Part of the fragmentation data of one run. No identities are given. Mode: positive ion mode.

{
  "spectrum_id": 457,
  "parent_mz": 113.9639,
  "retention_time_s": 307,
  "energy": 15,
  "mz": [53.6217, 61.0916, 63.7372, 70.1203, 74.9886, 75.4460, 76.5808, 82.2599, 84.1365, 84.1625, 85.2829, 85.5677, 90.7914, 93.3920, 97.4905, 101.3690, 108.1497, 111.0066, 111.5913],
  "intensity": [74, 32, 49, 66, 60, 36, 68, 45, 62, 45, 45, 47, 89, 47, 53, 42, 57, 100, 59]
}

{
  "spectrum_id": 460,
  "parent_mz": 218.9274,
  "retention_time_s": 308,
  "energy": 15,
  "mz": [91.0569, 95.0170, 109.0109, 110.0590, 112.9575, 116.0588, 132.0531, 132.9041, 133.9105, 137.1085, 138.9650, 151.9405, 152.0630, 154.9519, 162.0164, 163.9547, 165.0680, 177.0487, 178.9510],
  "intensity": [67, 60, 38, 37, 48, 38, 48, 75, 62, 54, 100, 33, 44, 35, 67, 37, 59, 69, 29]
}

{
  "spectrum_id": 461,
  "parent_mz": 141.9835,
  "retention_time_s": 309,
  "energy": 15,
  "mz": [115.2571, 116.1086],
  "intensity": [76, 100]
}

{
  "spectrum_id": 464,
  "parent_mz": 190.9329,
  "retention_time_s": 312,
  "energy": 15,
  "mz": [91.0571, 98.9305, 104.9596, 107.0477, 132.9033, 135.0434, 135.8625, 138.1633, 150.9159, 151.0569, 152.0186, 155.1973, 164.9035, 176.8959, 184.8414, 185.7910],
  "intensity": [100, 36, 19, 16, 21, 21, 20, 18, 34, 19, 61, 21, 45, 31, 18, 22]
}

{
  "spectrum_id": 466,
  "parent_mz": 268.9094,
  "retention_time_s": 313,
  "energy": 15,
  "mz": [77.0170, 97.0107, 132.9034, 139.8672, 140.9189, 142.8956, 151.9406, 166.9325, 166.9784, 169.0738, 178.9418, 184.8608, 190.8964, 192.1056, 192.8698, 193.8752, 206.9440, 209.9372, 210.8796, 211.8796, 212.8823, 236.0061],
  "intensity": [37, 100, 71, 29, 43, 67, 39, 63, 29, 45, 31, 41, 37, 62, 51, 53, 33, 45, 84, 51, 37, 45]
}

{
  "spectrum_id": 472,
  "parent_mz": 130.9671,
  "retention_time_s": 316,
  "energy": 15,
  "mz": [91.9238, 114.9687, 116.7708, 120.5513],
  "intensity": [100, 41, 82, 39]
}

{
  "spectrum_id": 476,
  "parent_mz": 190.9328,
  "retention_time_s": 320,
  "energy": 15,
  "mz": [107.0518, 132.9038, 135.0401, 153.9135, 158.9470, 168.9246, 173.7856, 182.9245, 187.0892],
  "intensity": [100, 40, 40, 18, 21, 36, 24, 22, 24]
}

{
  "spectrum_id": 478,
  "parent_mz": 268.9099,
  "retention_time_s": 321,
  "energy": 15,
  "mz": [92.0232, 132.9033, 137.9783, 139.8639, 150.9148, 151.9917, 155.8582, 158.8851, 166.9338, 168.9289, 169.8732, 171.8557, 185.9232, 186.0360, 192.8727, 208.8840, 210.8815, 235.8286, 265.9317],
  "intensity": [23, 39, 20, 20, 26, 24, 24, 34, 100, 23, 23, 22, 20, 31, 77, 27, 42, 23, 20]
}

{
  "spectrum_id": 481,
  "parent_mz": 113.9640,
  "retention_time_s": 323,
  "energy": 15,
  "mz": [58.0661, 64.0172, 73.9841, 77.0574, 108.1261, 110.9890],
  "intensity": [69, 52, 74, 48, 52, 100]
}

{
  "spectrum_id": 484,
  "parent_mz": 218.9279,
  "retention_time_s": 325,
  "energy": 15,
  "mz": [67.0542, 116.9338, 117.9345, 122.9531, 127.8656, 128.0604, 129.9038, 133.9030, 133.9083, 133.9145, 135.0460, 136.9306, 137.9248, 138.9624, 140.9578, 150.9134, 177.0443, 180.0931, 204.0911, 206.9270, 211.2273, 217.0865],
  "intensity": [49, 69, 39, 48, 49, 59, 95, 40, 49, 79, 34, 100, 86, 49, 54, 47, 81, 42, 37, 44, 49, 42]
}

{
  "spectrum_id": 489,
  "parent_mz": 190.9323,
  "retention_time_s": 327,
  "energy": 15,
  "mz": [96.9622, 107.0489, 107.0555, 112.9554, 132.9061, 133.0242, 135.0434, 150.9104],
  "intensity": [59, 49, 51, 63, 100, 50, 62, 59]
}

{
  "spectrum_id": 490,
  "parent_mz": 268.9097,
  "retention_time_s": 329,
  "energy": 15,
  "mz": [91.0560, 118.9409, 125.8682, 132.9033, 139.8676, 145.8670, 149.9080, 153.8626, 166.1544, 168.9085, 169.8677, 172.0550, 187.8792, 191.8815, 192.8667, 192.8740, 198.1702, 207.8581, 209.8743, 210.8772, 226.9149, 254.0265],
  "intensity": [100, 35, 74, 69, 47, 42, 46, 37, 77, 35, 63, 33, 86, 95, 91, 51, 33, 35, 35, 37, 35, 56]
}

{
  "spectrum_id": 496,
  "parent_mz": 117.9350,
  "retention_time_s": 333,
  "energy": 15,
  "mz": [58.2811],
  "intensity": [100]
}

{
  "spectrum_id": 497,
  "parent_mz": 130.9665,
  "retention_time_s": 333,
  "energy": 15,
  "mz": [97.0091, 115.9670],
  "intensity": [100, 46]
}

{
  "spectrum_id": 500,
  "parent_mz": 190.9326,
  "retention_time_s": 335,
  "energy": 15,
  "mz": [57.9058, 76.9072, 107.0504, 129.9381, 130.0173, 135.0435, 146.8887, 150.9062, 152.0608, 169.9761, 178.0809],
  "intensity": [100, 23, 34, 57, 60, 71, 45, 29, 38, 35, 26]
}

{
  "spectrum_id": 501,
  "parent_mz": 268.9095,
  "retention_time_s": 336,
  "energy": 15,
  "mz": [126.8759, 128.8730, 133.1075, 134.9048, 135.8905, 141.8967, 157.8754, 160.8802, 167.8723, 175.9107, 182.9319, 185.1291, 186.8901, 190.8286, 199.7841, 199.9880, 202.9282, 210.8790, 210.8848, 252.8354],
  "intensity": [15, 25, 24, 20, 27, 20, 24, 23, 24, 33, 19, 15, 20, 29, 57, 31, 82, 17, 23, 100]
}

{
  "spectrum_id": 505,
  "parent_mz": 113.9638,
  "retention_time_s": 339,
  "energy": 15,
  "mz": [75.9484, 95.0360, 107.9447],
  "intensity": [79, 100, 52]
}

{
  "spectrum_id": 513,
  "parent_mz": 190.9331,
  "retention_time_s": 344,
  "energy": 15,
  "mz": [107.0483, 132.9039, 135.0413, 135.0456, 136.0459, 141.0674, 150.9154, 152.0143, 159.0118],
  "intensity": [100, 74, 47, 53, 20, 18, 19, 55, 36]
}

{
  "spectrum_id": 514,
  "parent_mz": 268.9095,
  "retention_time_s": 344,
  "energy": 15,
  "mz": [72.0820, 85.0502, 133.9057, 133.9776, 139.8861, 140.8729, 148.9271, 155.8605, 159.9282, 173.8845, 174.0316, 180.1477, 187.8807, 201.1782, 209.8713, 209.8767, 210.8808, 230.0262],
  "intensity": [78, 84, 44, 31, 33, 44, 38, 71, 37, 33, 64, 44, 36, 31, 83, 25, 100, 44]
}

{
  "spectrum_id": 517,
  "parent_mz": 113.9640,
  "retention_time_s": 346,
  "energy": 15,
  "mz": [51.0070, 52.9596, 87.0949, 97.0604, 98.0420],
  "intensity": [57, 31, 32, 100, 31]
}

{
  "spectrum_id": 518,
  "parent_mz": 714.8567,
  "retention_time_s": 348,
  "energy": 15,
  "mz": [120.0826, 152.0816, 243.0939, 243.1327, 260.1554, 290.1578, 323.0810, 379.9651, 431.1487, 467.2687, 484.2526, 498.7297, 509.2638, 531.2593, 553.2918, 571.3055, 579.4901, 629.3208, 639.8065, 663.0106, 681.8206, 689.3617],
  "intensity": [55, 45, 41, 45, 49, 42, 55, 41, 62, 63, 45, 62, 58, 55, 42, 77, 75, 100, 56, 90, 74, 55]
}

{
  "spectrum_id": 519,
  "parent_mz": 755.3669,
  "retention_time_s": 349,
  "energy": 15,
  "mz": [60.0453, 84.0443, 110.0714, 120.0814, 159.0883, 189.0041, 221.0768, 222.7948, 435.1939, 456.2224, 466.5507, 544.2913, 659.9935, 667.3429, 668.6500, 680.9910, 693.5745, 704.8441, 736.3788, 739.3405, 748.0303, 750.3342],
  "intensity": [40, 37, 90, 66, 70, 39, 63, 34, 85, 78, 41, 45, 75, 100, 56, 71, 41, 34, 55, 85, 48, 45]
}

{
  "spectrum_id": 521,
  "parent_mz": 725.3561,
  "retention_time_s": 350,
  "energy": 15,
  "mz": [112.0861, 173.1082, 200.1398, 229.1246, 236.1110, 237.0980, 251.0777, 276.0773, 325.1118, 410.1869, 428.2367, 434.0864, 457.2529, 522.6472, 534.5951, 535.7015, 642.3244, 642.6401, 657.3328, 670.8439, 673.8477, 687.8535],
  "intensity": [54, 46, 41, 62, 42, 50, 42, 39, 67, 43, 51, 100, 42, 47, 45, 61, 42, 50, 42, 68, 46, 45]
}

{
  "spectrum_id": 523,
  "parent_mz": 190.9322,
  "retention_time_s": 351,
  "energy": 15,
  "mz": [50.0269, 84.9443, 85.8706, 99.8617, 107.0503, 107.9053, 111.0943, 112.9553, 125.9315, 132.9045, 132.9987, 135.0440, 136.0482, 139.9737, 151.1657, 161.9412, 173.9306, 179.9174, 181.0383, 186.9180, 187.8761, 188.0798],
  "intensity": [14, 25, 19, 17, 100, 15, 27, 18, 17, 34, 35, 15, 16, 27, 15, 16, 14, 25, 26, 23, 19, 14]
}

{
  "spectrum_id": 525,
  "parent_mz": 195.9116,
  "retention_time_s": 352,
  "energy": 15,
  "mz": [59.0683, 69.0333, 72.9371, 82.9423, 96.9613, 109.9623, 110.0941, 113.9636, 128.9001, 138.9533, 154.1631, 157.0871, 173.9272],
  "intensity": [58, 32, 44, 32, 100, 41, 41, 66, 30, 24, 37, 27, 32]
}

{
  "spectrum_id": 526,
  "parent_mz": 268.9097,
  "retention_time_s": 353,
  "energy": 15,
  "mz": [78.0346, 133.9823, 139.8681, 149.9061, 150.9073, 155.0203, 155.8609, 166.8816, 167.8723, 168.8862, 180.0195, 181.0611, 186.8837, 190.8716, 193.9287, 198.9328, 204.0116, 225.1662, 228.8872, 244.0688],
  "intensity": [73, 38, 42, 82, 38, 35, 73, 100, 35, 38, 52, 62, 40, 65, 55, 98, 38, 90, 77, 90]
}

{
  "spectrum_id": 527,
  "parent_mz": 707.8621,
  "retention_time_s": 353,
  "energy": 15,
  "mz": [216.0996, 235.1157, 291.7722, 340.8307, 342.1515, 347.0319, 376.1901, 380.1880, 414.7221, 522.1694, 547.3038, 563.5801, 564.1561, 573.6792, 607.6385, 619.0876, 621.9471, 623.3295, 631.2966, 674.8525, 691.7280, 694.6194],
  "intensity": [32, 30, 37, 34, 30, 51, 52, 35, 30, 32, 30, 26, 51, 29, 29, 30, 83, 39, 36, 96, 32, 100]
}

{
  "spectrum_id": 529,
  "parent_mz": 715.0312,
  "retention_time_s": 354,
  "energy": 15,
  "mz": [195.0914, 195.8724, 211.0755, 236.7804, 332.0261, 358.1862, 367.2583, 459.9208, 552.9548, 578.6874, 595.2464, 608.0704, 634.0758, 683.5145, 688.5638, 697.5861, 699.0027, 703.5469, 706.3519, 709.2015, 713.3577, 715.0242],
  "intensity": [24, 26, 25, 29, 31, 30, 24, 24, 38, 24, 24, 24, 38, 42, 26, 29, 44, 25, 34, 38, 100, 58]
}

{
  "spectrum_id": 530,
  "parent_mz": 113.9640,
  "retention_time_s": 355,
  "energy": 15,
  "mz": [59.4495, 59.5442, 59.6894],
  "intensity": [100, 24, 28]
}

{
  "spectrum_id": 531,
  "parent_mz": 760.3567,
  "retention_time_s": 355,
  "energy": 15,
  "mz": [86.0953, 110.0707, 129.1012, 143.1345, 152.0011, 156.1041, 184.0733, 233.9206, 368.9094, 424.4148, 433.1033, 516.9944, 580.3031, 616.9946, 617.8145, 656.6444, 680.8811, 700.3293, 726.6370, 736.3461, 737.9876, 749.1071],
  "intensity": [23, 16, 20, 46, 20, 16, 100, 16, 15, 20, 21, 16, 14, 21, 20, 14, 22, 16, 24, 14, 18, 24]
}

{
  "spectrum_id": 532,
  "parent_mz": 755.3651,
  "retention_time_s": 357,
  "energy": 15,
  "mz": [128.0701, 184.0715, 231.0231, 281.0576, 343.7097, 345.0695, 374.1187, 383.1634, 443.2035, 468.0060, 497.5994, 500.1458, 510.3050, 558.2485, 567.2698, 619.3527, 652.1568, 660.5689, 663.2560, 673.6108, 722.5562, 749.8944],
  "intensity": [41, 43, 43, 43, 41, 71, 73, 71, 49, 49, 100, 45, 53, 63, 49, 43, 65, 43, 49, 43, 43, 92]
}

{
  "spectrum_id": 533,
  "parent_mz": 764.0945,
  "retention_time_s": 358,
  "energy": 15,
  "mz": [90.9779, 107.0837, 112.0870, 175.1202, 185.0764, 199.1005, 232.1280, 306.3157, 353.1168, 377.2024, 405.2190, 428.2417, 438.7248, 473.9581, 486.2848, 591.7369, 605.4156, 625.6298, 626.0322, 634.1091, 719.3555, 756.6725],
  "intensity": [43, 35, 35, 76, 37, 39, 52, 40, 45, 71, 74, 100, 37, 42, 56, 37, 52, 60, 39, 37, 45, 48]
}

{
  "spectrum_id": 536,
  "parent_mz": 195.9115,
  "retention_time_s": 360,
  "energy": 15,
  "mz": [74.9375, 96.9601, 100.9705, 102.9499, 113.9656, 115.9645, 138.9507, 138.9651, 149.9989, 180.0448],
  "intensity": [54, 62, 92, 58, 69, 100, 69, 73, 62, 81]
}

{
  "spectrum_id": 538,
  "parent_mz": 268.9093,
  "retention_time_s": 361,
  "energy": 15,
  "mz": [114.9823, 132.9060, 134.9228, 136.0970, 143.9697, 147.0130, 150.0150, 153.8528, 155.8555, 155.8616, 162.8768, 168.9331, 172.8640, 184.9426, 186.1238, 208.8821, 209.9950, 210.8811, 214.1244, 220.8861, 220.9166],
  "intensity": [55, 38, 53, 34, 28, 28, 53, 28, 28, 100, 89, 34, 43, 53, 40, 28, 91, 87, 51, 58, 64]
}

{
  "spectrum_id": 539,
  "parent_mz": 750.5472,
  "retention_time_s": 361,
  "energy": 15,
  "mz": [89.0578, 104.0561, 124.0382, 157.0556, 183.1118, 185.1267, 194.0084, 207.1095, 360.2745, 365.1948, 376.1955, 407.2446, 453.1601, 465.3946, 489.7558, 547.2784, 572.2683, 578.2747, 581.3247, 616.8954, 717.4061, 720.8337],
  "intensity": [29, 58, 29, 29, 38, 52, 100, 30, 44, 38, 36, 41, 30, 29, 32, 45, 52, 29, 52, 40, 32, 50]
}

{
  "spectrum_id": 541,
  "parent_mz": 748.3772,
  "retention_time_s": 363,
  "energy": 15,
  "mz": [120.0809, 169.1338, 196.1445, 201.1215, 630.8151, 631.3124, 635.0823, 635.3256, 669.6958, 687.8391, 689.6458, 720.7299, 725.1096, 734.1270, 737.0740, 738.8519, 743.9830, 745.1770, 745.8895, 746.1161, 746.3972, 746.4955],
  "intensity": [71, 42, 41, 49, 42, 51, 40, 42, 49, 53, 55, 52, 43, 39, 100, 43, 38, 53, 78, 47, 52, 42]
}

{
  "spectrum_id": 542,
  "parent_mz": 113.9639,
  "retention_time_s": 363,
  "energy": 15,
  "mz": [50.2621, 77.9240],
  "intensity": [44, 100]
}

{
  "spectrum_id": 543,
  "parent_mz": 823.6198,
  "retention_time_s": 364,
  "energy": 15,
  "mz": [136.0731, 167.0908, 223.0708, 267.1791, 309.6849, 402.1136, 485.2740, 506.9296, 603.3000, 634.8373, 676.5016, 678.2631, 682.3479, 687.8473, 696.3641, 800.0967, 800.4073, 800.4285, 804.5892, 807.5770, 819.9534, 821.3976],
  "intensity": [39, 47, 57, 41, 43, 59, 77, 47, 57, 39, 51, 40, 100, 71, 48, 67, 61, 39, 41, 65, 91, 52]
}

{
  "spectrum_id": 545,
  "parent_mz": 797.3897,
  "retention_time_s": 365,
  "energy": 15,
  "mz": [117.0822, 120.0782, 184.0705, 210.0893, 237.1162, 237.1231, 271.1439, 405.0258, 521.5756, 531.3771, 602.9048, 620.5225, 621.8499, 679.8324, 722.1364, 749.8887, 776.8593, 781.1139, 782.7749, 784.7662, 785.1390, 789.7538],
  "intensity": [32, 29, 24, 25, 35, 31, 29, 28, 23, 27, 28, 100, 31, 27, 50, 24, 28, 25, 47, 37, 41, 36]
}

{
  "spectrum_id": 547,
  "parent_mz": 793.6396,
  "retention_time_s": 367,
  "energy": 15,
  "mz": [84.0456, 110.0711, 626.3633, 673.7073, 690.8884, 740.3962, 754.4315, 761.2968, 765.7151, 767.2785, 768.4962, 786.9937, 787.4475, 788.2812, 788.3003, 789.6120, 790.4167, 791.8516, 791.8694, 791.9556, 792.0847, 793.6365],
  "intensity": [51, 52, 36, 38, 47, 36, 36, 54, 40, 50, 36, 37, 70, 40, 56, 49, 41, 54, 67, 53, 49, 100]
}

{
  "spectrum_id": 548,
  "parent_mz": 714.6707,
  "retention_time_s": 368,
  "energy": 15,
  "mz": [70.0646, 86.0989, 110.0722, 129.1050, 222.8013, 384.2332, 403.9045, 481.0341, 525.9809, 557.8178, 613.2975, 660.3289, 661.6887, 678.0509, 690.6999, 690.7098, 690.9123, 693.0452, 693.0568, 693.2200, 709.6973, 713.0713],
  "intensity": [16, 22, 54, 18, 18, 26, 23, 22, 24, 17, 17, 20, 29, 52, 16, 31, 23, 31, 23, 36, 26, 100]
}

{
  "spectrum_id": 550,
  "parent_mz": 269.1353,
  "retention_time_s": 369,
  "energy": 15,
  "mz": [82.9913, 98.9641, 123.9966, 126.9696, 132.9025, 132.9084, 139.8672, 146.9657, 149.9027, 155.8557, 166.9351, 167.9192, 170.8860, 192.9129, 198.8285, 229.9201, 232.8254, 235.9615, 244.7467, 251.1234, 263.1369, 269.1319],
  "intensity": [44, 19, 29, 35, 18, 29, 18, 29, 31, 38, 20, 66, 41, 18, 19, 40, 19, 25, 55, 32, 18, 100]
}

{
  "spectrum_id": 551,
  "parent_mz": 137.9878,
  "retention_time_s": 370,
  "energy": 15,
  "mz": [56.1247, 96.9617, 98.9610, 98.9651],
  "intensity": [100, 95, 78, 62]
}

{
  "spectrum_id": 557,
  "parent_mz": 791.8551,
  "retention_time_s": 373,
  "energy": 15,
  "mz": [84.0812, 115.0898, 120.0792, 129.0640, 159.0902, 184.0715, 463.9786, 584.7410, 613.3573, 666.6054, 680.4566, 689.8784, 690.8852, 692.8841, 698.6933, 711.3779, 734.7105, 756.3722, 759.7446, 776.0096, 778.7648, 786.8206],
  "intensity": [48, 49, 53, 38, 42, 44, 44, 76, 83, 45, 39, 52, 50, 47, 100, 45, 44, 38, 38, 66, 45, 51]
}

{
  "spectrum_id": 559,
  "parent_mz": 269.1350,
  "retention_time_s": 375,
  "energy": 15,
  "mz": [52.8939, 66.0846, 67.0358, 69.0072, 69.0504, 69.0865, 69.9337, 69.9933, 70.0334, 70.9721, 72.9959, 75.0227, 89.0619, 92.0357, 115.0344, 123.8345, 125.9152, 172.1680, 186.7964, 188.2359, 266.3181, 269.1355],
  "intensity": [21, 20, 37, 25, 31, 22, 24, 39, 21, 21, 57, 22, 21, 27, 24, 22, 31, 34, 40, 22, 51, 100]
}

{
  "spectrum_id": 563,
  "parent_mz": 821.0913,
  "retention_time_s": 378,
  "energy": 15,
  "mz": [86.0988, 136.0764, 444.2499, 467.2414, 597.3039, 692.3627, 693.5540, 699.6852, 711.8165, 715.3376, 726.3135, 747.9952, 765.3688, 768.6018, 783.4125, 790.1328, 793.0833, 798.3899, 799.1226, 800.4192, 807.7479, 818.0068],
  "intensity": [66, 71, 48, 46, 46, 49, 74, 62, 52, 54, 54, 77, 61, 87, 53, 53, 81, 49, 53, 100, 51, 54]
}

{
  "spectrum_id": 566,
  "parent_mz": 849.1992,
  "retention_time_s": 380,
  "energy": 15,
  "mz": [84.0815, 120.0811, 136.0749, 686.8542, 698.8801, 729.3709, 729.4492, 731.2018, 755.7803, 764.5931, 781.0273, 786.9185, 793.7339, 802.1734, 809.1833, 827.7130, 831.3979, 834.8950, 835.8826, 840.9833, 846.8595, 847.4496],
  "intensity": [50, 93, 69, 56, 56, 41, 100, 40, 41, 43, 77, 47, 50, 40, 49, 42, 47, 46, 63, 58, 81, 57]
}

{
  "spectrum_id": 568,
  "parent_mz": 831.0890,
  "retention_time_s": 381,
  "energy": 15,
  "mz": [86.0968, 112.0896, 129.1016, 136.0772, 182.0529, 184.0704, 184.0778, 608.0430, 630.5863, 689.3690, 702.7123, 706.1790, 709.5771, 766.3711, 770.3999, 773.9278, 776.2283, 781.6177, 790.0991, 795.0068, 802.6691, 827.9104],
  "intensity": [50, 50, 44, 45, 45, 100, 46, 63, 68, 56, 57, 86, 53, 67, 79, 85, 57, 98, 91, 89, 71, 82]
}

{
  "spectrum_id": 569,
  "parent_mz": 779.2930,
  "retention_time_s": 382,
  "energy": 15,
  "mz": [86.0950, 86.0980, 110.0716, 120.0802, 121.0840, 184.0709, 184.0756, 298.1382, 535.6406, 598.7665, 600.2899, 635.5516, 646.8221, 724.0255, 739.9567, 740.8041, 740.9587, 742.1614, 748.7285, 767.3854, 775.2419, 775.6754],
  "intensity": [26, 35, 34, 27, 34, 98, 100, 21, 19, 18, 18, 19, 18, 21, 30, 20, 21, 25, 47, 33, 41, 22]
}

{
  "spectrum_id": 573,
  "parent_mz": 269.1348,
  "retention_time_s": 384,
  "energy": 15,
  "mz": [121.0676, 126.9901, 135.9720, 140.9827, 145.9694, 152.9606, 156.0849, 165.9763, 166.9332, 170.9746, 171.9392, 189.9370, 189.9613, 192.8722, 224.0459, 226.2170, 228.9065, 229.9106, 229.9175, 230.9149, 231.9140, 242.8900],
  "intensity": [12, 17, 7, 10, 12, 7, 9, 6, 6, 6, 20, 16, 13, 9, 10, 6, 7, 18, 31, 16, 42, 100]
}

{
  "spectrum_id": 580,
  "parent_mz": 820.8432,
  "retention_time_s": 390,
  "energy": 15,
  "mz": [74.0990, 84.0818, 102.0193, 112.0892, 178.1314, 184.0738, 245.1589, 332.1618, 353.3755, 500.2930, 518.5889, 621.3323, 627.3689, 665.3443, 667.8629, 706.2631, 716.4323, 745.4389, 749.8256, 795.0546, 807.0071, 813.9124],
  "intensity": [60, 56, 59, 88, 90, 58, 64, 60, 60, 59, 74, 76, 56, 71, 67, 67, 77, 68, 91, 100, 85, 74]
}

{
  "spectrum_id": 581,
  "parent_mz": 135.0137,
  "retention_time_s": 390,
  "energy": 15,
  "mz": [96.9620, 115.9526],
  "intensity": [100, 33]
}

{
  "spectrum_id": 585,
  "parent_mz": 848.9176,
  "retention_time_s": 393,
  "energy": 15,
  "mz": [120.0794, 136.0770, 452.2325, 587.2589, 692.3032, 727.3824, 752.6160, 777.4041, 778.1923, 778.7230, 779.6926, 785.3649, 795.0677, 797.8441, 805.2281, 806.3729, 821.5459, 827.8414, 832.2515, 832.4210, 838.7486, 842.7672],
  "intensity": [59, 43, 43, 37, 38, 39, 40, 40, 37, 57, 80, 41, 61, 56, 100, 69, 62, 43, 71, 52, 53, 40]
}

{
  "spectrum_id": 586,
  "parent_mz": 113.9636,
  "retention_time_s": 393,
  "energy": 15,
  "mz": [102.2956, 104.9543],
  "intensity": [100, 61]
}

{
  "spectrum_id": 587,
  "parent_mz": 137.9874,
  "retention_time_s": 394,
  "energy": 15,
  "mz": [55.9344, 96.9614, 97.3714, 119.2274],
  "intensity": [29, 100, 22, 41]
}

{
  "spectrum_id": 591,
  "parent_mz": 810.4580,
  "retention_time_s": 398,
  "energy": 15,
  "mz": [86.0966, 120.0830, 125.0005, 129.1026, 159.0944, 184.0738, 185.0735, 185.0804, 237.0933, 440.6942, 473.0440, 550.9269, 623.8267, 626.5195, 647.4616, 655.3309, 676.0958, 695.3595, 750.4866, 751.5172, 760.3953, 786.0963],
  "intensity": [13, 3, 9, 3, 3, 100, 4, 2, 5, 5, 3, 3, 3, 6, 3, 3, 4, 2, 3, 4, 6, 8]
}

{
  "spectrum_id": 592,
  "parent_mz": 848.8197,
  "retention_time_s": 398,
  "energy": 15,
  "mz": [70.0654, 120.0800, 136.0748, 262.1608, 577.7834, 584.3340, 625.9731, 631.3171, 659.5732, 667.3391, 690.0015, 711.3917, 737.1552, 766.5865, 771.6004, 792.8403, 800.0820, 807.3877, 812.7089, 813.9853, 817.6076, 834.4374],
  "intensity": [39, 75, 66, 41, 52, 41, 49, 41, 46, 49, 45, 40, 43, 45, 50, 75, 47, 40, 100, 93, 71, 43]
}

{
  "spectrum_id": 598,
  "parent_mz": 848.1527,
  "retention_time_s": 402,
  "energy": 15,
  "mz": [150.0578, 393.1836, 429.7488, 648.1833, 701.3773, 728.3674, 741.8182, 762.7217, 787.4033, 791.4427, 791.6160, 792.5553, 807.3737, 817.2005, 819.6810, 822.6547, 825.1013, 833.1561, 840.4453, 841.9863, 843.6128, 843.9888],
  "intensity": [32, 32, 32, 63, 43, 40, 56, 35, 43, 31, 39, 37, 40, 99, 100, 41, 49, 38, 45, 56, 81, 33]
}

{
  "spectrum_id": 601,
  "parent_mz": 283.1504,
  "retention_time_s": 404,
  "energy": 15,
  "mz": [52.9991, 56.9754, 60.0432, 60.8979, 61.0390, 65.9352, 74.9365, 74.9544, 83.1140, 90.0289, 102.1346, 102.8955, 114.9348, 117.0686, 124.0536, 134.0648, 134.9856, 138.0579, 140.9441, 189.0462, 191.9372, 283.1501],
  "intensity": [100, 48, 52, 42, 22, 27, 46, 88, 44, 26, 21, 23, 28, 20, 78, 20, 21, 52, 27, 21, 42, 95]
}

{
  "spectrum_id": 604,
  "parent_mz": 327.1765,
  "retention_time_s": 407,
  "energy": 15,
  "mz": [114.8774, 132.9048, 192.8667, 192.8728, 193.1679, 194.8723, 209.8734, 211.2423, 216.8393, 226.8999, 227.8639, 227.8697, 227.8795, 227.8862, 228.8441, 231.8434, 245.8925, 269.1375, 271.1512, 271.2195, 288.9726, 327.1761],
  "intensity": [3, 3, 4, 4, 5, 4, 100, 3, 3, 4, 4, 4, 21, 9, 7, 3, 17, 3, 3, 5, 3, 55]
}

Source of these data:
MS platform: Waters SYNAPT G2-S
